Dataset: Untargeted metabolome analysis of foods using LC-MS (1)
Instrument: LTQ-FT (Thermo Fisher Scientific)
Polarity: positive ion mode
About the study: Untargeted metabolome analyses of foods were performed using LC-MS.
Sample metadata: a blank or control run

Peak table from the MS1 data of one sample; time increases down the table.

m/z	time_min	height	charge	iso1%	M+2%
690.530	73.07	3.3e4	-	-	-
658.162	73.07	1.5e4	-	-	-
524.638	73.07	1.5e4	-	-	-
518.337	73.07	1.4e4	-	-	-
506.157	73.07	1.3e4	-	-	-
1129.397	73.07	1.2e4	-	-	-
858.131	73.07	1.1e4	-	-	-
532.625	73.07	1.1e4	-	-	-
778.221	73.07	1.0e4	-	-	-
595.059	73.07	8.7e3	-	-	-
505.177	73.07	8.0e3	-	-	-
789.130	73.10	3.6e4	-	-	-
552.399	73.10	3.5e4	-	-	-
253.079	73.10	3.2e4	-	-	-
424.926	73.10	2.9e4	-	-	-
394.575	73.10	2.6e4	-	-	-
502.183	73.10	2.2e4	-	-	-
460.336	73.10	2.1e4	-	-	-
920.640	73.10	2.0e4	-	-	-
519.584	73.10	1.7e4	-	-	-
516.231	73.10	1.4e4	-	-	-
859.126	73.10	1.4e4	1	65	-
1118.866	73.10	1.4e4	-	-	-
690.471	73.10	1.3e4	-	-	-
516.849	73.10	1.0e4	-	-	-
564.715	73.10	9.9e3	-	-	-
539.607	73.10	9.5e3	-	-	-
776.186	73.10	9.0e3	-	-	-
964.819	73.12	6.9e4	-	-	-
962.241	73.12	6.7e4	-	-	-
517.716	73.12	6.1e4	-	-	-
562.949	73.12	6.0e4	-	-	-
690.491	73.12	5.6e4	-	-	-
843.093	73.12	5.4e4	-	-	-
959.675	73.12	5.4e4	-	-	-
673.219	73.12	4.7e4	-	-	-
561.194	73.12	4.6e4	-	-	-
614.736	73.12	4.4e4	-	-	-
1120.608	73.12	4.4e4	-	-	-
613.763	73.12	4.4e4	-	-	-
747.086	73.12	4.4e4	-	-	-
519.209	73.12	4.2e4	2	38	-
967.413	73.12	4.2e4	-	-	-
748.640	73.12	4.1e4	-	-	-
563.831	73.12	4.1e4	-	-	-
1124.107	73.12	4.0e4	-	-	-
562.070	73.12	3.8e4	-	-	-
1127.628	73.12	3.7e4	-	-	-
560.320	73.12	3.7e4	-	-	-
612.644	73.12	3.7e4	-	-	-
677.017	73.12	3.4e4	-	-	-
1122.355	73.12	3.3e4	-	-	-
520.711	73.12	3.2e4	-	-	-
552.390	73.12	2.9e4	-	-	-
560.757	73.12	2.9e4	-	-	-
846.065	73.12	2.8e4	-	-	-
615.788	73.12	2.7e4	-	-	-
671.962	73.12	2.5e4	-	-	-
1125.865	73.12	2.4e4	-	-	-
480.490	73.12	2.4e4	-	-	-
966.114	73.12	2.3e4	-	-	-
841.123	73.12	2.3e4	-	-	-
394.569	73.12	2.2e4	-	-	-
481.132	73.12	2.2e4	-	-	-
520.335	73.12	2.1e4	-	-	-
839.162	73.12	2.0e4	-	-	-
518.461	73.12	2.0e4	-	-	-
481.776	73.12	1.9e4	-	-	-
520.460	73.12	1.9e4	2	71	-
690.460	73.12	1.8e4	-	-	-
519.959	73.12	1.8e4	-	-	-
517.964	73.12	1.8e4	-	-	-
518.088	73.12	1.6e4	2	64	-
960.956	73.12	1.6e4	-	-	-
424.917	73.12	1.5e4	-	-	-
561.632	73.12	1.5e4	-	-	-
750.983	73.12	1.5e4	-	-	-
483.718	73.12	1.5e4	-	-	-
562.509	73.12	1.4e4	-	-	-
448.538	73.12	1.4e4	-	-	-
849.058	73.12	1.4e4	-	-	-
565.603	73.12	1.2e4	-	-	-
778.212	73.12	1.2e4	-	-	-
564.125	73.12	1.2e4	-	-	-
559.015	73.12	1.1e4	-	-	-
563.537	73.12	1.1e4	-	-	-
837.210	73.12	1.1e4	-	-	-
482.207	73.12	1.1e4	-	-	-
747.863	73.12	1.1e4	-	-	-
676.593	73.12	1.1e4	-	-	-
450.785	73.12	1.1e4	-	-	-
614.037	73.12	1.1e4	-	-	-
842.106	73.12	9.4e3	-	-	-
481.240	73.12	9.3e3	-	-	-
163.844	73.12	8.9e3	-	-	-
450.221	73.12	8.2e3	-	-	-
846.125	73.12	7.7e3	-	-	-
368.264	73.12	7.7e3	-	-	-
253.085	73.15	5.2e6	1	0	1
505.164	73.15	1.0e6	1	30	4
254.089	73.15	5.7e5	1	10	-
650.176	73.15	1.5e5	2	93	-
613.776	73.15	5.2e4	-	-	-
750.200	73.15	4.7e4	-	-	-
1380.949	73.15	2.7e4	-	-	-
483.069	73.15	2.4e4	-	-	-
857.129	73.15	2.1e4	-	-	-
1104.777	73.15	1.9e4	-	-	-
751.767	73.15	1.8e4	-	-	-
460.344	73.15	1.8e4	-	-	-
1343.876	73.15	1.7e4	-	-	-
1348.909	73.15	1.6e4	-	-	-
502.188	73.15	1.5e4	-	-	-
840.141	73.15	1.4e4	-	-	-
517.468	73.15	1.1e4	-	-	-
563.243	73.15	1.1e4	-	-	-
958.398	73.15	1.1e4	-	-	-
480.170	73.15	1.1e4	-	-	-
776.216	73.17	1.2e5	2	111	-
675.746	73.17	3.6e4	-	-	-
532.123	73.17	2.5e4	-	-	-
394.581	73.17	2.4e4	-	-	-
394.587	73.17	2.3e4	-	-	-
424.933	73.17	2.2e4	-	-	-
610.566	73.17	2.0e4	-	-	-
518.835	73.17	2.0e4	2	41	-
516.972	73.17	2.0e4	-	-	-
517.344	73.17	1.8e4	-	-	-
450.503	73.17	1.8e4	-	-	-
963.529	73.17	1.5e4	-	-	-
670.710	73.17	1.4e4	-	-	-
368.278	73.17	1.3e4	-	-	-
518.710	73.17	1.3e4	-	-	-
480.704	73.17	1.2e4	-	-	-
749.419	73.17	1.2e4	-	-	-
611.949	73.17	1.2e4	-	-	-
521.088	73.17	8.6e3	-	-	-
690.503	73.19	5.2e4	-	-	-
505.153	73.19	4.2e4	-	-	-
789.142	73.19	4.0e4	-	-	-
1353.985	73.19	2.1e4	-	-	-
658.664	73.19	1.5e4	-	-	-
479.850	73.19	1.5e4	-	-	-
957.123	73.19	1.1e4	-	-	-
856.135	73.19	1.1e4	-	-	-
516.725	73.19	9.9e3	-	-	-
481.347	73.19	9.5e3	-	-	-
673.639	73.19	8.6e3	-	-	-
841.195	73.19	7.9e3	-	-	-
163.846	73.19	7.3e3	-	-	-
253.079	73.22	3.9e4	-	-	-
789.162	73.22	2.9e4	-	-	-
674.480	73.22	2.0e4	-	-	-
424.943	73.22	1.6e4	-	-	-
650.157	73.22	1.2e4	2	75	-
603.054	73.22	1.0e4	-	-	-
448.259	73.22	9.6e3	-	-	-
616.843	73.22	8.2e3	-	-	-
776.688	73.22	8.1e3	2	63	-
253.094	73.22	6.7e3	-	-	-
613.786	73.24	4.2e4	-	-	-
524.137	73.24	3.1e4	2	57	-
552.409	73.24	2.8e4	-	-	-
847.060	73.24	2.2e4	-	-	-
613.688	73.24	2.1e4	-	-	-
482.099	73.24	2.0e4	-	-	-
518.960	73.24	1.5e4	-	-	-
559.884	73.24	1.3e4	-	-	-
481.992	73.24	9.1e3	-	-	-
253.095	73.24	6.9e3	-	-	-
394.576	73.27	1.6e4	-	-	-
424.926	73.27	1.4e4	-	-	-
605.051	73.27	9.9e3	-	-	-
613.798	73.29	3.6e4	-	-	-
1380.970	73.29	1.9e4	-	-	-
359.738	73.29	7.5e3	-	-	-
855.131	73.32	2.1e4	-	-	-
539.591	73.32	9.1e3	-	-	-
359.728	73.32	7.3e3	-	-	-
858.185	73.35	9.0e3	-	-	-
413.232	73.35	8.9e3	-	-	-
690.480	73.38	3.1e4	-	-	-
613.763	73.38	3.1e4	-	-	-
552.388	73.38	2.0e4	-	-	-
424.917	73.38	1.8e4	-	-	-
394.566	73.38	1.5e4	-	-	-
1380.915	73.38	1.5e4	-	-	-
460.325	73.38	1.3e4	-	-	-
1104.749	73.38	1.2e4	-	-	-
502.172	73.38	1.1e4	-	-	-
690.463	73.38	8.4e3	-	-	-
920.634	73.40	9.9e3	-	-	-
690.508	73.43	2.2e4	-	-	-
613.751	73.46	8.1e3	-	-	-
324.207	73.53	7.9e3	-	-	-
254.089	73.70	2.2e4	-	-	-
613.766	73.75	7.1e3	-	-	-
613.753	73.78	7.2e3	-	-	-
613.788	73.92	7.4e3	-	-	-
690.494	74.03	6.6e3	-	-	-
324.207	74.09	9.0e3	-	-	-
343.266	74.15	6.9e3	-	-	-
613.781	74.26	6.6e3	-	-	-
254.089	74.29	7.7e3	-	-	-
426.288	74.43	6.7e3	-	-	-
613.748	74.52	7.1e3	-	-	-
690.470	74.52	7.0e3	-	-	-
690.466	74.72	7.4e3	-	-	-
613.755	74.72	6.8e3	-	-	-
253.086	74.75	3.4e4	-	-	-
341.250	74.78	6.6e3	1	25	-
343.266	74.81	8.0e3	-	-	-
324.207	74.84	9.1e3	-	-	-
346.258	74.87	8.8e3	-	-	-
690.503	74.87	6.9e3	-	-	-
253.086	74.90	2.9e4	-	-	-
613.782	74.90	6.9e3	-	-	-
690.482	74.96	7.4e3	-	-	-
613.759	74.96	6.7e3	-	-	-
613.767	75.14	7.1e3	-	-	-
613.811	75.39	6.8e3	-	-	-
613.797	75.42	6.7e3	-	-	-
690.467	75.56	6.6e3	-	-	-
253.086	75.87	1.9e4	-	-	-
690.504	75.98	7.3e3	-	-	-
613.783	75.98	6.7e3	-	-	-
341.250	76.09	8.2e3	-	-	-
253.086	76.12	1.7e4	-	-	-
613.772	76.12	6.9e3	-	-	-
408.277	76.17	6.9e3	-	-	-
391.284	76.34	1.1e4	-	-	-
253.086	76.37	1.4e4	-	-	-
343.266	76.37	9.4e3	-	-	-
613.777	76.37	6.9e3	-	-	-
341.250	76.48	8.1e3	-	-	-
690.493	76.48	7.5e3	-	-	-
253.086	76.53	1.5e4	-	-	-
613.760	76.53	7.3e3	-	-	-
690.479	76.56	7.4e3	-	-	-
324.207	76.67	7.7e3	1	27	-
613.786	76.67	7.0e3	-	-	-
690.507	76.67	6.5e3	-	-	-
613.795	76.75	6.8e3	-	-	-
253.086	76.78	1.3e4	1	20	-
690.517	76.78	6.9e3	-	-	-
324.207	76.86	8.6e3	-	-	-
253.086	76.92	1.3e4	-	-	-
832.504	76.95	9.8e3	1	45	14
613.768	76.95	6.8e3	-	-	-
690.492	76.97	7.3e3	-	-	-
613.776	77.03	7.3e3	-	-	-
788.479	77.14	1.6e4	1	42	9
690.529	77.22	7.0e3	-	-	-
343.266	77.25	1.1e4	-	-	-
744.452	77.33	1.8e4	1	42	10
690.508	77.33	7.5e3	-	-	-
613.786	77.33	7.0e3	-	-	-
343.266	77.47	1.3e4	1	22	-
253.086	77.47	1.1e4	-	-	-
700.426	77.55	2.1e4	1	36	12
327.271	77.55	6.9e3	-	-	-
690.514	77.61	6.8e3	-	-	-
324.207	77.64	8.9e3	1	24	-
690.529	77.66	6.9e3	-	-	-
341.250	77.72	9.8e3	-	-	-
346.258	77.72	9.1e3	-	-	-
656.400	77.81	1.6e4	1	37	8
373.240	77.81	6.6e3	-	-	-
613.764	77.83	7.3e3	-	-	-
364.269	77.86	1.6e4	-	-	-
408.277	77.86	6.8e3	-	-	-
426.288	77.95	7.5e3	-	-	-
612.374	77.97	1.3e4	1	40	-
253.086	78.00	9.1e3	-	-	-
343.266	78.20	1.4e4	-	-	-
690.506	78.34	7.6e3	-	-	-
253.086	78.36	8.7e3	-	-	-
613.791	78.36	7.8e3	-	-	-
613.779	78.39	7.1e3	-	-	-
253.085	78.44	7.6e3	-	-	-
408.277	78.44	6.5e3	-	-	-
324.207	78.47	8.7e3	-	-	-
327.271	78.50	7.8e3	1	23	-
253.086	78.81	7.2e3	-	-	-
613.755	78.92	7.2e3	-	-	-
253.086	78.98	8.5e3	-	-	-
327.271	78.98	7.6e3	-	-	-
690.495	79.03	6.9e3	-	-	-
613.776	79.03	6.5e3	-	-	-
327.271	79.23	7.6e3	-	-	-
343.266	79.32	1.8e4	1	19	-
327.271	79.37	7.7e3	-	-	-
690.483	79.37	7.6e3	-	-	-
613.768	79.37	7.3e3	-	-	-
343.266	79.43	1.7e4	-	-	-
690.452	79.46	7.3e3	-	-	-
613.739	79.46	7.2e3	-	-	-
426.288	79.51	7.5e3	-	-	-
253.086	79.54	7.1e3	1	17	-
613.758	79.66	6.5e3	-	-	-
327.271	79.69	8.3e3	1	25	-
343.266	79.72	1.5e4	1	19	-
690.448	79.75	7.0e3	-	-	-
613.738	79.78	6.6e3	-	-	-
327.271	79.90	8.2e3	-	-	-
408.277	79.95	6.5e3	-	-	-
690.473	80.04	7.2e3	-	-	-
613.756	80.07	6.8e3	-	-	-
327.271	80.18	8.7e3	-	-	-
613.780	80.21	6.5e3	-	-	-
343.266	80.24	8.7e3	-	-	-
324.207	80.30	8.0e3	-	-	-
327.271	80.33	7.2e3	-	-	-
426.288	80.39	7.2e3	1	19	-
327.271	80.45	8.7e3	-	-	-
324.207	80.60	7.6e3	1	24	-
359.261	80.75	9.3e3	-	-	-
327.271	80.75	8.1e3	-	-	-
613.752	80.84	6.6e3	-	-	-
324.207	80.90	8.4e3	-	-	-
613.765	80.95	6.5e3	-	-	-
341.250	80.98	1.4e4	-	-	-
613.778	81.16	7.1e3	-	-	-
690.501	81.16	6.9e3	-	-	-
690.464	81.66	7.0e3	-	-	-
613.745	81.66	7.0e3	-	-	-
327.271	81.69	9.5e3	1	23	-
690.455	81.69	7.0e3	-	-	-
690.476	81.77	6.5e3	-	-	-
408.277	81.80	6.7e3	-	-	-
343.266	81.86	6.6e3	-	-	-
324.207	81.92	8.2e3	1	22	-
374.363	82.04	1.2e4	-	-	-
327.271	82.35	9.3e3	1	10	-
324.207	82.35	7.8e3	-	-	-
613.756	82.38	7.2e3	-	-	-
690.478	82.41	7.6e3	-	-	-
343.266	82.50	6.9e3	1	28	-
613.779	82.61	7.8e3	-	-	-
690.492	82.61	7.3e3	-	-	-
535.838	82.61	6.5e3	-	-	-
324.207	82.64	7.6e3	-	-	-
343.266	82.70	6.8e3	1	27	-
324.207	82.81	8.1e3	-	-	-
690.462	82.84	7.1e3	-	-	-
613.747	82.84	6.7e3	-	-	-
613.769	82.90	8.2e3	-	-	-
535.838	82.92	9.9e3	-	-	-
512.272	82.92	7.3e3	-	-	-
613.778	82.92	7.2e3	-	-	-
426.288	83.04	7.6e3	-	-	-
690.454	83.04	6.6e3	-	-	-
341.250	83.12	2.6e4	1	23	4
297.242	83.15	6.6e3	1	23	-
376.287	83.27	1.6e4	1	18	-
327.271	83.44	1.0e4	-	-	-
690.518	83.47	6.6e3	-	-	-
613.787	83.50	6.7e3	-	-	-
327.271	83.63	9.7e3	-	-	-
690.475	83.66	6.9e3	-	-	-
690.502	83.77	7.3e3	-	-	-
613.775	83.77	6.7e3	-	-	-
690.490	83.80	7.8e3	-	-	-
324.207	83.82	8.6e3	-	-	-
327.271	84.01	1.1e4	-	-	-
297.242	84.01	7.0e3	-	-	-
324.207	84.04	7.3e3	-	-	-
343.266	84.10	7.0e3	-	-	-
324.207	84.26	7.7e3	-	-	-
346.259	84.29	7.4e3	-	-	-
297.242	84.40	7.1e3	1	20	-
690.475	84.54	6.7e3	-	-	-
613.760	84.54	6.7e3	-	-	-
408.277	84.59	6.6e3	-	-	-
324.207	84.76	7.7e3	-	-	-
690.492	84.79	6.5e3	-	-	-
613.751	84.84	6.6e3	-	-	-
297.242	84.98	8.9e3	1	17	-
394.298	85.03	1.2e4	-	-	-
690.481	85.12	6.5e3	-	-	-
327.271	85.23	1.1e4	-	-	-
613.764	85.40	6.5e3	-	-	-
324.207	85.51	8.7e3	-	-	-
327.271	85.68	9.8e3	-	-	-
690.482	85.74	6.5e3	-	-	-
324.207	85.76	8.6e3	1	16	-
558.134	86.19	7.1e3	1	32	32
690.484	86.42	6.8e3	-	-	-
408.277	86.73	7.7e3	-	-	-
332.279	86.76	6.6e3	-	-	-
297.242	86.90	9.3e3	-	-	-
535.838	86.90	7.4e3	-	-	-
324.207	86.90	7.1e3	-	-	-
690.473	86.90	6.6e3	-	-	-
324.207	87.02	7.2e3	-	-	-
327.271	87.14	1.2e4	1	21	-
613.781	87.35	6.5e3	-	-	-
690.503	87.53	6.5e3	-	-	-
341.251	87.59	1.4e4	1	22	-
332.279	87.88	7.1e3	-	-	-
